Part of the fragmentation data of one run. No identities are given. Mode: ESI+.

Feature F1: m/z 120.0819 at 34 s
Peak m/z	51.905	57.037	65.046	73.059	89.077	91.056	92.058	93.056	94.075	102.049	103.022	103.054	104.056	105.064	117.057	117.073	118.064	120.079
RA	3.5	4.3	4.2	6.0	4.4	18.6	9.9	4.5	4.4	11.0	3.4	100.0	23.3	4.0	7.7	3.3	18.5	13.4

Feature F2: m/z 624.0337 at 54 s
Peak m/z	393.969	413.979	475.992	477.990	540.006	558.016	622.029	624.031
RA	4.3	3.3	3.1	5.1	13.6	4.5	100.0	3.1

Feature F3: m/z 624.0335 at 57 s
Peak m/z	393.969	455.985	475.993	477.988	540.005	558.015	622.029	624.034
RA	4.0	3.3	3.5	5.9	12.5	5.1	100.0	3.2

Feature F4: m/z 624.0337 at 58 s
Peak m/z	455.988	477.988	540.005	558.014	622.029
RA	3.1	5.3	16.2	4.8	100.0

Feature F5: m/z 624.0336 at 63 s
Peak m/z	475.991	477.989	540.005	558.016	622.029	624.031
RA	3.7	5.9	15.1	3.6	100.0	3.2

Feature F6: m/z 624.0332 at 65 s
Peak m/z	393.968	455.985	477.989	540.006	558.014	622.028
RA	3.2	3.7	5.0	12.8	4.1	100.0

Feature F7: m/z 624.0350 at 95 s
Peak m/z	393.969	455.986	475.992	477.989	540.007	558.016	622.029
RA	3.5	3.1	4.3	5.7	13.8	4.9	100.0

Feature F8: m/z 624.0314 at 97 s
Peak m/z	393.972	475.993	477.989	540.005	558.016	622.029
RA	3.7	3.4	4.9	13.4	3.7	100.0

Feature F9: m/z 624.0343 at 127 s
Peak m/z	393.971	455.986	475.992	477.988	540.005	558.014	622.029
RA	3.5	3.3	4.7	6.0	15.5	5.6	100.0

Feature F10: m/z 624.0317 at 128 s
Peak m/z	393.972	455.987	475.991	477.990	540.005	558.015	622.029
RA	3.3	3.5	3.8	6.0	15.9	5.9	100.0

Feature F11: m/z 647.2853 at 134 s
Peak m/z	111.095	117.101	171.112	183.109	184.117	188.013	189.967	201.122	202.125	229.119	230.114	231.096	232.099	281.103	298.138	316.151	325.136	327.171	332.142	334.111	338.214	341.241	345.196	393.040	396.108	399.190	411.244	417.000	417.192	418.458	432.083	432.947	453.548	457.519	466.246	492.937
RA	10.3	10.3	10.2	14.8	10.8	10.5	10.2	26.0	12.1	25.0	19.8	100.0	17.6	10.8	27.1	18.0	10.3	12.0	23.0	11.3	11.2	11.3	10.8	12.1	10.7	12.5	10.3	12.1	13.0	10.2	12.5	11.2	11.2	11.2	10.7	11.0

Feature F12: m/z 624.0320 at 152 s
Peak m/z	393.970	455.986	475.992	477.988	540.006	558.016	622.029
RA	3.4	3.6	3.0	5.4	15.7	4.5	100.0

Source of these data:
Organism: Homo sapiens
Instrument: maXis
Preparation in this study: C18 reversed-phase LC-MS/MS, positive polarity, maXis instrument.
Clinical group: inflammatory bowel disease
Material: stool
Method: C18 LC-MS/MS, positive mode, maXis
Study: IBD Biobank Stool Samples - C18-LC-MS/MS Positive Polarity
